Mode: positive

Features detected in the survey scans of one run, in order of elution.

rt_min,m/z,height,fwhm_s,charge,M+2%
5.56,178.989,5.4e1,26,-,-
5.56,187.925,3.1e1,9,-,-
5.57,116.959,3.2e1,8,-,-
5.59,128.954,4.2e1,5,-,-
5.59,130.967,3.7e1,7,-,-
5.59,108.961,3.1e1,29,-,-
5.60,745.255,2.4e1,5,-,-
5.61,119.959,3.5e1,24,-,-
5.63,688.240,5.3e1,4,-,-
5.64,207.156,6.9e1,4,-,-
5.64,182.960,6.4e1,13,-,-
5.64,229.138,5.9e1,5,-,-
5.64,177.050,3.4e1,3,-,-
5.65,142.992,4.4e1,4,-,-
5.65,111.519,4.4e1,6,-,-
5.65,113.014,2.3e1,5,-,-
5.66,141.984,3.1e1,5,-,-
5.66,176.952,2.3e1,5,-,-
5.69,149.931,7.8e1,26,-,-
5.70,139.987,7.8e1,35,-,-
5.71,126.967,2.9e1,21,-,-
5.72,810.323,4.5e1,3,-,-
5.73,112.953,2.3e1,2,-,-
5.74,133.931,3.4e1,26,-,-
5.76,119.958,3.3e1,16,-,-
5.77,142.987,4.2e1,8,-,-
5.78,171.146,3.4e1,7,-,-
5.78,391.284,2.5e1,7,-,-
5.79,100.954,2.8e1,5,-,-
5.80,126.963,2.4e1,3,-,-
5.81,140.994,9.2e1,21,-,-
5.81,293.972,4.2e1,3,-,-
5.81,130.967,3.5e1,31,-,-
5.82,128.051,5.9e1,4,-,-
5.82,299.944,4.9e1,3,-,-
5.83,241.196,7.2e1,4,2,-
5.83,125.963,7.0e1,45,-,-
5.83,267.883,2.3e1,4,-,-
5.87,128.952,4.6e1,16,-,-
5.87,126.968,3.1e1,2,-,-
5.87,124.959,2.5e1,11,-,-
5.88,147.935,7.9e1,5,-,-
5.88,114.957,4.8e1,10,-,-
5.89,116.969,2.3e1,3,-,-
5.89,408.981,2.4e1,4,-,-
5.92,182.961,5.7e1,11,-,-
5.92,100.957,3.6e1,9,-,-
5.92,126.964,2.7e1,12,-,-
5.94,141.957,8.4e1,42,-,-
5.96,125.962,6.1e1,5,-,-
5.96,119.959,3.1e1,4,-,-
5.96,343.107,2.7e1,4,-,-
5.97,545.051,9.2e1,3,1,53
5.97,488.123,7.5e1,3,-,-
5.97,128.951,3.8e1,6,-,-
5.97,156.990,3.1e1,13,-,-
5.97,458.115,2.4e1,3,-,-
5.98,459.121,5.8e1,3,-,-
5.98,586.075,5.6e1,5,-,-
5.98,116.952,2.3e1,5,-,-
5.99,178.989,6.6e1,20,-,-
5.99,114.958,4.7e1,31,-,-
6.00,124.960,2.9e1,12,-,-
6.03,140.993,1.0e2,35,-,-
6.03,118.958,2.6e1,7,-,-
6.05,186.979,5.9e1,4,-,-
6.05,187.923,2.9e1,15,-,-
6.05,139.986,7.8e1,76,-,-
6.06,177.052,5.5e1,49,-,-
6.06,142.991,3.7e1,6,-,-
6.08,119.957,3.2e1,5,-,-
6.09,156.986,2.6e1,3,-,-
6.09,111.518,2.6e1,8,-,-
6.09,108.961,2.5e1,10,-,-
6.10,128.948,3.6e1,3,-,-
6.11,100.958,3.9e1,3,-,-
6.12,297.078,3.7e1,13,-,-
6.12,141.984,2.7e1,4,-,-
6.14,108.907,2.5e1,22,-,-
6.16,366.114,3.3e1,5,-,-
6.16,100.955,2.8e1,4,-,-
6.18,119.958,3.0e1,16,-,-
6.18,106.909,2.7e1,5,-,-
6.19,126.966,2.9e1,11,-,-
6.19,267.893,2.6e1,7,-,-
6.20,102.506,2.7e1,51,-,-
6.21,147.931,8.3e1,8,-,-
6.22,182.960,5.9e1,24,-,-
6.22,135.926,2.8e1,14,-,-
6.22,158.000,2.3e1,10,-,-
6.23,391.282,2.3e1,9,-,-
6.24,142.987,4.5e1,8,-,-
6.25,140.951,1.1e2,78,-,-
6.25,126.963,2.6e1,4,-,-
6.26,135.969,2.6e1,18,-,-
6.28,128.951,4.0e1,49,-,-
6.28,133.930,3.5e1,35,-,-
6.28,118.962,2.4e1,9,-,-
6.29,281.042,2.4e1,4,-,-
6.33,156.985,2.5e1,7,-,-
6.34,100.960,3.5e1,11,-,-
6.35,137.963,7.5e1,163,-,-
6.35,174.958,2.3e1,8,-,-
6.36,126.966,3.0e1,14,-,-
6.38,186.970,8.4e1,3,-,-
6.38,153.959,2.5e1,17,-,-
6.39,116.957,3.4e1,4,-,-
6.39,106.906,2.6e1,10,-,-
6.40,601.136,3.5e1,4,-,-
6.41,119.959,3.3e1,10,-,-
6.41,187.921,2.6e1,16,-,-
6.41,112.957,2.4e1,8,-,-
6.43,108.513,3.4e1,7,-,-
6.44,116.967,3.5e1,7,-,-
6.44,141.979,3.8e1,4,-,-
6.45,147.933,9.1e1,42,-,-
6.49,156.988,3.1e1,3,-,-
6.49,177.052,5.5e1,16,-,-
6.49,130.965,3.4e1,18,-,-
6.50,108.961,3.1e1,44,-,-
6.51,141.958,6.5e1,9,-,-
6.52,102.090,2.7e1,9,-,-
6.52,110.972,2.4e1,4,-,-
6.54,140.995,6.7e1,3,-,-
6.55,141.984,3.2e1,5,-,-
6.56,145.953,1.0e2,203,1,-
6.56,126.963,2.6e1,6,-,-
6.57,142.990,3.9e1,13,-,-
6.57,119.956,2.7e1,17,-,-
6.59,111.517,4.4e1,10,-,-
6.60,297.079,3.2e1,22,-,-
6.64,141.985,2.4e1,3,-,-
6.65,422.165,5.7e1,2,1,-
6.65,663.256,3.1e1,2,1,-
6.66,647.266,7.2e1,3,-,-
6.66,141.954,6.3e1,12,-,-
6.66,133.929,2.9e1,7,-,-
6.66,102.090,2.6e1,20,-,-
6.66,187.924,2.3e1,5,-,-
6.66,158.000,2.3e1,15,-,-
6.67,206.063,6.5e1,4,-,-
6.67,126.969,2.9e1,6,-,-
6.69,177.052,6.1e1,88,-,-
6.70,124.958,2.4e1,5,-,-
6.71,177.051,5.4e1,6,-,-
6.71,100.959,3.6e1,5,-,-
6.74,135.969,3.1e1,12,-,-
6.76,178.988,5.4e1,20,-,-
6.76,130.967,2.9e1,11,-,-
6.77,142.987,4.1e1,9,-,-
6.79,297.080,2.4e1,6,-,-
6.81,100.957,3.9e1,6,-,-
6.81,119.959,3.4e1,7,-,-
6.81,174.957,2.4e1,5,-,-
6.83,135.928,2.8e1,6,-,-
6.84,140.991,8.6e1,10,-,-
6.85,126.964,2.5e1,4,-,-
6.86,186.969,8.1e1,6,-,-
6.86,119.957,3.1e1,10,-,-
6.88,174.955,2.5e1,12,-,-
6.89,297.080,3.5e1,3,-,-
6.90,153.959,3.4e1,25,-,-
6.90,111.518,2.8e1,18,-,-
6.90,112.516,2.4e1,5,-,-
6.93,135.969,2.5e1,13,-,-
6.93,186.974,7.6e1,2,-,-
6.97,126.964,3.0e1,6,-,-
6.99,124.959,2.8e1,20,-,-
7.00,100.959,3.3e1,12,-,-
7.01,156.987,3.2e1,10,-,-
7.01,135.926,2.3e1,12,-,-
7.03,139.985,6.7e1,17,-,-
7.04,141.955,7.3e1,6,-,-
7.04,116.963,2.6e1,5,-,-
7.04,102.088,2.3e1,3,-,-
7.05,178.988,5.8e1,57,-,-
7.05,108.906,2.7e1,13,-,-
7.07,186.976,9.0e1,25,-,-
7.08,297.077,3.3e1,11,-,-
7.08,135.923,3.0e1,8,-,-
7.09,140.993,9.0e1,19,-,-
7.09,185.921,2.3e1,10,-,-
7.09,114.958,4.6e1,10,-,-
7.10,142.991,3.5e1,3,-,-
7.10,127.964,2.8e1,5,-,-
7.11,182.959,7.4e1,61,-,-
7.14,114.956,3.7e1,6,-,-
7.15,130.966,2.7e1,24,-,-
7.15,187.921,2.5e1,3,-,-
7.15,106.905,2.3e1,22,-,-
7.15,128.949,3.1e1,11,-,-
7.16,600.286,7.1e1,5,1,-
7.16,267.888,2.6e1,5,-,-
7.17,126.967,2.8e1,13,-,-
7.18,600.293,6.2e1,5,1,-
7.19,124.960,2.8e1,37,-,-
7.19,156.985,2.4e1,6,-,-
7.20,106.909,2.4e1,7,-,-
7.25,139.986,7.3e1,39,-,-
7.25,141.955,5.3e1,8,-,-
